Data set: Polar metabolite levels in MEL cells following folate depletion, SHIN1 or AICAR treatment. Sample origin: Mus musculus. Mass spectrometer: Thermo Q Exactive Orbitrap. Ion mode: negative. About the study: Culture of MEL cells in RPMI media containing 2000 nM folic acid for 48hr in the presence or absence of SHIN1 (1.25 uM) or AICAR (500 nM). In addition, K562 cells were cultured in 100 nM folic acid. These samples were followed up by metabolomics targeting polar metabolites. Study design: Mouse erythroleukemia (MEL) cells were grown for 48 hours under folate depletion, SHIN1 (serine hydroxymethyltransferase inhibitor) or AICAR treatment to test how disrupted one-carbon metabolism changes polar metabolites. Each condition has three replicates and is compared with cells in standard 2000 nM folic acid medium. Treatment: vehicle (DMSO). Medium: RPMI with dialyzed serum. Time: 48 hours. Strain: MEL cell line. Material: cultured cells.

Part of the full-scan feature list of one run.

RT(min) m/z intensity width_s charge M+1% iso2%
2.27 136.040 8.6e4 23 - - -
2.27 194.045 8.2e4 25 - - -
2.30 234.062 9.0e5 22 1 9 -
2.30 329.051 4.6e5 14 - - -
2.30 360.057 4.5e5 17 - - -
2.30 241.144 4.1e5 6 - - -
2.30 274.056 3.3e5 20 - - -
2.30 202.108 2.7e5 20 - - -
2.30 151.999 2.3e5 10 - - -
2.30 320.062 2.1e5 20 - - -
2.30 207.012 1.8e5 12 - - -
2.30 700.531 1.6e5 75 1 42 -
2.30 130.051 1.1e5 37 - - -
2.30 355.078 1.1e5 22 - - -
2.30 281.077 9.5e4 22 - - -
2.30 415.099 8.8e4 29 - - -
2.32 128.011 2.6e5 9 - - -
2.32 87.045 2.2e5 10 - - -
2.34 806.594 4.1e5 81 - - -
2.34 184.038 8.5e4 7 - - -
2.37 185.056 1.6e5 19 - - -
2.37 832.609 1.3e5 63 - - -
2.39 303.035 8.2e5 16 1 15 -
2.39 257.030 2.6e5 22 - - -
2.39 316.031 1.4e5 14 - - -
2.39 164.035 1.0e5 14 - - -
2.39 271.009 9.6e4 12 - - -
2.39 194.906 9.2e4 26 - - -
2.42 212.056 5.7e5 20 - - -
2.42 215.019 4.8e5 22 - - -
2.42 198.041 4.2e5 29 - - -
2.42 185.045 1.6e5 22 - - -
2.42 329.062 1.4e5 19 - - -
2.42 331.078 9.2e4 32 - - -
2.42 153.019 8.9e4 29 - - -
2.44 241.035 5.8e5 17 1 12 -
2.44 129.056 2.8e5 22 - - -
2.44 217.035 2.6e5 24 - - -
2.44 108.009 1.4e5 10 - - -
2.47 300.083 8.8e5 17 1 12 -
2.47 293.051 6.9e5 26 1 12 -
2.47 130.998 5.9e5 12 - - -
2.47 185.009 5.1e5 14 - - -
2.47 326.052 3.2e5 17 - - -
2.47 121.041 3.2e5 16 - - -
2.47 363.079 1.2e5 14 - - -
2.47 154.051 1.2e5 32 - - -
2.47 122.025 9.6e4 23 - - -
2.47 149.035 9.5e4 34 - - -
2.47 383.073 7.9e4 23 - - -
2.49 273.061 3.6e5 22 - - -
2.49 169.014 3.4e5 27 - - -
2.49 196.061 2.2e5 20 - - -
2.49 166.062 1.5e5 16 - - -
2.49 268.057 1.3e5 23 - - -
2.49 263.040 1.2e5 24 - - -
2.49 390.068 1.2e5 26 - - -
2.51 116.928 2.7e5 26 - - -
2.51 269.041 1.4e5 16 - - -
2.51 179.046 8.9e4 55 - - -
2.54 302.051 4.5e5 30 - - -
2.54 170.009 1.9e5 17 - - -
2.54 135.056 1.8e5 16 - - -
2.54 146.046 1.6e5 17 - - -
2.54 152.023 9.6e4 13 - - -
2.54 226.108 9.0e4 20 - - -
2.56 151.040 8.2e5 12 1 10 -
2.56 149.001 7.6e5 12 - - -
2.56 171.012 6.1e5 16 - - -
2.56 123.020 3.7e5 14 - - -
2.56 317.051 3.5e5 20 1 14 -
2.56 166.038 2.4e5 13 - - -
2.56 136.016 1.7e5 10 - - -
2.56 244.082 1.3e5 23 - - -
2.56 301.020 9.6e4 13 - - -
2.59 143.035 6.1e5 14 - - -
2.61 173.045 1.1e5 19 - - -
2.63 113.024 3.0e5 14 - - -
2.63 125.030 2.6e5 14 - - -
2.63 74.991 1.2e5 10 - - -
2.63 92.022 1.1e5 10 - - -
2.66 232.046 9.1e5 16 1 9 -
2.66 187.025 8.0e5 24 - - -
2.66 155.082 5.2e5 13 - - -
2.66 213.004 3.9e5 13 - - -
2.66 225.051 3.7e5 16 - - -
2.66 127.003 2.4e5 10 - - -
2.66 243.062 2.3e5 23 - - -
2.66 310.041 2.2e5 9 - - -
2.66 227.031 1.9e5 17 - - -
2.66 320.098 1.5e5 30 - - -
2.66 184.061 1.4e5 36 - - -
2.66 323.062 1.3e5 21 - - -
2.66 211.025 1.1e5 27 - - -
2.66 283.022 1.0e5 10 - - -
2.66 197.009 1.0e5 19 - - -
2.66 93.019 9.5e4 11 - - -
2.66 280.046 9.5e4 20 - - -
2.66 182.057 9.3e4 29 - - -
2.66 160.025 8.6e4 11 - - -
2.66 241.083 8.5e4 44 - - -
2.66 342.083 8.1e4 30 - - -
2.68 258.061 7.9e5 24 1 11 -
2.68 126.032 6.1e5 7 - - -
2.68 219.014 5.9e5 19 - - -
2.68 246.033 5.6e5 17 - - -
2.68 247.046 5.3e5 13 1 10 -
2.68 112.040 3.2e5 13 - - -
2.68 406.099 2.9e5 29 - - -
2.68 267.062 2.7e5 22 - - -
2.68 138.019 2.1e5 11 - - -
2.68 261.025 2.0e5 30 - - -
2.68 227.019 1.7e5 24 - - -
2.68 210.004 1.6e5 9 - - -
2.68 959.525 1.3e5 27 - - -
2.68 213.968 1.3e5 13 - - -
2.68 453.088 1.3e5 10 - - -
2.68 143.071 1.2e5 63 - - -
2.68 282.025 1.1e5 14 - - -
2.68 112.988 1.0e5 11 - - -
2.68 356.062 9.0e4 60 - - -
2.68 451.089 9.0e4 34 - - -
2.68 131.071 9.0e4 24 - - -
2.68 109.029 8.7e4 14 - - -
2.68 136.004 8.6e4 13 - - -
2.68 88.040 8.1e4 14 - - -
2.70 156.030 9.3e5 14 1 8 -
2.70 299.040 2.3e5 16 - - -
2.70 381.067 8.5e4 24 - - -
2.70 110.012 8.4e4 9 - - -
2.73 83.025 5.1e5 6 - - -
2.73 409.062 2.0e5 16 - - -
2.73 125.029 1.2e5 13 - - -
2.75 195.114 1.2e5 16 - - -
2.75 80.012 8.2e4 53 - - -
2.78 83.014 5.1e5 13 - - -
2.78 141.030 2.9e5 17 - - -
2.78 74.025 1.8e5 37 - - -
2.78 139.999 1.2e5 16 - - -
2.80 272.041 8.9e5 20 1 10 -
2.80 345.046 6.2e5 16 - - -
2.80 346.041 4.5e5 17 - - -
2.80 301.056 3.8e5 17 - - -
2.80 330.046 2.9e5 21 - - -
2.80 238.035 2.8e5 17 - - -
2.80 154.998 2.7e5 19 - - -
2.80 201.051 2.6e5 16 - - -
2.80 224.020 2.3e5 26 - - -
2.80 134.047 2.1e5 33 - - -
2.80 168.041 1.7e5 13 - - -
2.80 327.047 1.5e5 17 - - -
2.80 958.521 1.3e5 39 - - -
2.80 230.038 1.2e5 16 - - -
2.80 427.099 1.1e5 23 - - -
2.80 371.073 1.1e5 32 - - -
2.80 371.060 9.6e4 17 - - -
2.80 247.034 9.3e4 17 - - -
2.80 243.014 7.9e4 14 - - -
2.80 397.099 7.9e4 36 - - -
2.82 286.056 1.0e6 39 - - -
2.82 332.062 8.2e5 26 - - -
2.82 214.035 7.3e5 27 1 9 -
2.82 211.036 3.9e5 39 - - -
2.82 281.041 1.9e5 16 - - -
2.82 365.073 1.5e5 30 - - -
2.82 349.077 1.4e5 23 - - -
2.82 342.046 1.3e5 23 - - -
2.82 243.051 1.3e5 29 - - -
2.82 114.056 1.1e5 59 - - -
2.82 176.028 1.1e5 20 - - -
2.82 873.674 1.1e5 87 1 57 -
2.82 118.998 9.2e4 24 - - -
2.82 299.052 8.0e4 55 - - -
2.85 242.030 5.6e5 27 - - -
2.85 111.020 2.9e5 16 - - -
2.85 102.019 2.7e5 19 - - -
2.85 226.072 2.4e5 20 - - -
2.85 333.046 1.8e5 21 - - -
2.85 187.044 1.2e5 30 - - -
2.85 168.975 1.2e5 16 - - -
2.85 358.078 1.2e5 23 - - -
2.85 410.094 1.2e5 16 - - -
2.85 448.091 9.8e4 6 - - -
2.85 421.079 9.1e4 16 - - -
2.85 258.025 9.0e4 16 - - -
2.85 226.083 8.8e4 14 - - -
2.87 172.958 8.0e5 7 - - -
2.87 107.036 7.6e5 6 - - -
2.87 132.057 7.3e5 6 - - -
2.87 148.051 4.4e5 7 - - -
2.87 145.052 4.3e5 10 - - -
2.87 232.924 4.3e5 9 - - -
2.87 163.062 4.3e5 7 - - -
2.87 121.052 4.0e5 6 - - -
2.87 171.067 3.5e5 6 - - -
2.87 134.036 3.1e5 17 - - -
2.87 130.041 3.0e5 6 - - -
2.87 159.067 2.7e5 6 - - -
2.87 157.052 2.5e5 6 - - -
2.87 120.057 2.4e5 7 - - -
2.87 175.062 2.3e5 13 - - -
2.87 150.067 2.2e5 11 - - -
2.87 133.051 2.2e5 7 - - -
2.87 214.072 2.1e5 11 - - -
2.87 118.041 2.1e5 13 - - -
2.87 147.067 2.0e5 10 - - -
2.87 177.078 2.0e5 9 - - -
2.87 82.041 1.9e5 14 - - -
2.87 189.078 1.8e5 19 - - -
2.87 207.051 1.8e5 27 - - -
2.87 186.078 1.7e5 9 - - -
2.87 198.078 1.7e5 6 - - -
2.87 187.062 1.5e5 10 - - -
2.87 202.073 1.3e5 11 - - -
2.87 191.056 9.2e4 29 - - -
2.90 366.068 6.4e5 13 1 12 -
2.90 193.062 2.8e5 17 - - -
2.90 212.084 1.6e5 14 - - -
2.90 333.065 1.5e5 20 - - -
2.90 231.014 1.3e5 17 - - -
2.90 208.061 9.6e4 17 - - -
2.92 98.025 7.2e5 21 - - -
2.92 83.025 5.8e5 6 - - -
2.92 346.078 4.3e5 37 - - -
2.92 122.036 4.2e5 10 - - -
2.92 136.051 4.0e5 9 - - -
2.92 91.030 3.4e5 7 - - -
2.92 92.025 2.6e5 6 - - -
2.92 110.036 1.8e5 13 - - -
2.92 111.056 1.8e5 9 - - -
2.92 97.041 1.8e5 10 - - -
2.92 108.020 1.5e5 19 - - -
2.92 959.023 1.4e5 37 - - -
2.92 85.004 1.2e5 43 - - -
2.92 152.046 1.2e5 16 - - -
2.92 127.051 1.1e5 23 - - -
2.92 197.064 8.5e4 17 - - -
2.92 384.078 8.1e4 10 - - -
2.97 200.020 1.1e6 17 - - -
2.97 418.080 6.6e5 11 1 9 -
2.97 228.051 5.2e5 16 - - -
2.97 231.051 2.8e5 23 - - -
2.97 413.084 2.7e5 23 1 26 -
2.97 255.025 8.5e4 10 - - -
2.99 244.046 4.5e5 53 1 11 -
2.99 304.067 3.9e5 27 1 21 -
2.99 140.046 2.2e5 11 - - -
2.99 411.078 1.9e5 16 - - -
2.99 417.083 1.8e5 11 - - -
2.99 449.074 1.7e5 17 - - -
2.99 378.104 1.5e5 29 - - -
2.99 224.031 1.2e5 19 - - -
2.99 327.083 1.2e5 43 - - -
2.99 72.009 1.1e5 23 - - -
2.99 436.090 9.5e4 9 - - -
2.99 98.001 8.5e4 24 - - -
3.02 98.996 9.1e5 11 - - -
3.02 335.025 7.8e5 9 1 13 -
3.02 123.056 6.7e5 20 1 11 -
3.02 229.046 5.2e5 21 - - -
3.02 81.046 3.5e5 14 - - -
3.02 170.046 2.6e5 53 - - -
3.02 386.986 2.3e5 14 - - -
3.02 290.051 1.6e5 29 - - -
3.02 181.025 1.6e5 24 - - -
3.02 546.090 1.1e5 11 - - -
3.02 282.252 1.1e5 17 - - -
3.04 309.009 1.0e6 11 1 6 -
3.04 273.025 1.0e6 17 1 11 -
3.04 287.040 9.0e5 27 1 13 -
3.04 311.052 6.5e5 19 1 17 -
3.04 291.035 4.0e5 17 - - -
3.04 379.051 3.6e5 11 - - -
3.04 386.073 3.4e5 24 1 22 -
3.04 581.117 3.1e5 11 - - -
3.04 360.093 2.5e5 30 - - -
3.04 241.012 2.2e5 11 - - -
3.04 861.121 2.2e5 9 1 29 -
3.04 189.051 2.2e5 16 - - -
3.04 268.031 1.7e5 17 - - -
3.04 256.057 1.5e5 23 - - -
3.04 387.037 1.4e5 9 - - -
3.04 287.059 1.3e5 24 - - -
3.04 475.089 1.2e5 10 - - -
3.04 166.051 1.2e5 17 - - -
3.04 208.985 1.2e5 11 - - -
3.04 365.092 1.1e5 33 - - -
3.04 261.061 9.8e4 26 - - -
3.04 500.085 9.6e4 9 - - -
3.04 243.009 9.5e4 9 - - -
3.04 125.025 9.0e4 36 - - -
3.04 347.081 8.8e4 40 - - -
3.04 432.095 8.3e4 9 - - -
3.06 142.998 1.1e6 13 1 7 -
3.06 83.014 5.6e5 13 - - -
3.06 259.009 2.9e5 16 - - -
3.06 308.012 2.5e5 11 - - -
3.06 515.051 2.3e5 10 - - -
3.06 197.006 1.7e5 10 - - -
3.06 319.048 8.3e4 11 - - -
3.09 96.009 2.2e5 19 - - -
3.09 289.017 2.2e5 13 - - -
3.09 186.078 1.1e5 11 - - -
3.11 158.017 9.6e5 6 - - -
3.11 197.993 6.1e5 16 - - -
3.11 396.078 4.1e5 11 - - -
3.11 364.052 4.0e5 11 - - -
3.11 404.052 3.6e5 11 - - -
3.11 397.062 3.5e5 13 - - -
3.11 142.051 2.9e5 20 - - -
3.11 230.035 2.6e5 13 - - -
3.11 236.004 2.5e5 14 - - -
3.11 141.019 1.7e5 39 - - -
3.11 183.030 1.4e5 17 - - -
3.11 380.084 1.4e5 10 - - -
3.11 348.057 1.4e5 16 - - -
3.11 580.120 9.9e4 9 - - -
3.11 435.095 9.1e4 19 - - -
3.11 582.120 8.1e4 7 - - -
3.13 115.051 7.6e5 16 - - -
3.13 153.000 3.2e5 17 - - -
3.13 158.993 2.7e5 16 - - -
3.13 218.067 1.7e5 19 - - -
3.13 119.012 1.6e5 17 - - -
3.13 404.100 1.2e5 13 - - -
3.13 462.069 1.2e5 11 - - -
3.13 127.015 1.0e5 19 - - -
3.16 114.936 3.5e5 6 - - -
3.18 104.035 1.3e5 11 - - -
3.18 116.051 1.0e5 13 - - -
3.21 377.053 8.2e5 13 1 13 -
3.21 159.041 2.6e5 10 - - -
3.21 376.057 2.2e5 11 - - -
3.21 497.085 1.4e5 16 - - -
3.21 325.067 1.3e5 29 - - -
3.23 176.056 9.9e5 16 1 6 -
3.23 199.072 8.3e5 21 1 10 -
3.23 288.072 1.9e5 51 - - -
3.23 248.041 1.8e5 23 - - -
3.23 473.073 1.7e5 16 - - -
3.23 435.058 1.4e5 23 - - -
3.23 271.009 1.3e5 14 - - -
3.23 292.067 1.3e5 39 - - -
3.23 131.035 1.1e5 33 - - -
3.23 102.056 1.1e5 29 - - -
3.23 448.090 9.6e4 10 - - -
3.23 577.105 9.4e4 20 - - -
3.23 375.057 8.9e4 21 - - -
3.23 454.083 8.9e4 9 - - -
3.23 243.014 8.3e4 16 - - -
3.25 353.049 8.9e5 14 1 22 -
3.25 364.088 5.9e5 39 - - -
3.25 228.015 5.6e5 14 - - -
3.25 130.014 3.8e5 21 - - -
3.25 317.051 3.2e5 21 - - -
3.25 100.004 3.0e5 23 - - -
3.25 161.045 2.9e5 23 - - -
3.25 443.094 2.5e5 31 - - -
3.25 123.902 2.1e5 23 - - -
3.25 187.014 1.8e5 13 - - -
3.25 233.030 1.6e5 43 - - -
3.25 105.936 1.2e5 37 - - -
3.25 165.067 9.3e4 31 - - -
3.28 140.035 6.4e5 16 - - -
3.28 185.009 3.5e5 16 - - -
3.28 123.020 2.9e5 13 - - -
3.28 299.040 2.1e5 14 - - -
3.28 300.036 1.6e5 37 - - -
3.28 401.053 1.1e5 11 - - -
3.28 496.093 1.1e5 11 - - -
3.28 399.068 9.6e4 17 - - -
3.28 374.073 9.5e4 29 - - -
3.30 284.060 6.9e5 16 1 12 -
3.30 241.046 4.4e5 14 - - -
3.30 170.009 4.0e5 14 - - -
3.30 196.061 3.6e5 14 - - -
3.30 451.084 3.1e5 13 - - -
3.30 152.983 2.8e5 17 - - -
3.30 171.030 1.5e5 54 - - -
3.30 259.058 1.3e5 7 - - -
3.30 383.073 1.0e5 21 - - -
3.30 372.971 9.7e4 13 - - -
3.30 439.100 8.9e4 21 - - -
3.30 170.993 8.5e4 11 - - -
3.33 183.077 2.5e5 21 - - -
3.33 229.083 1.6e5 17 - - -
3.33 270.025 9.6e4 24 - - -
3.33 357.094 8.5e4 26 - - -
3.33 377.084 8.2e4 10 - - -
3.35 349.058 3.6e5 13 - - -
3.35 154.947 2.6e5 6 - - -
3.35 99.045 1.2e5 20 - - -
3.35 329.062 8.4e4 20 - - -
3.35 303.072 8.1e4 24 - - -
3.37 186.017 1.0e6 16 - - -
3.37 320.067 8.5e5 10 - - -
3.37 82.030 6.2e5 17 - - -
3.37 76.970 5.0e5 165 - - -
3.37 257.030 4.5e5 11 - - -
3.37 232.924 4.3e5 6 - - -
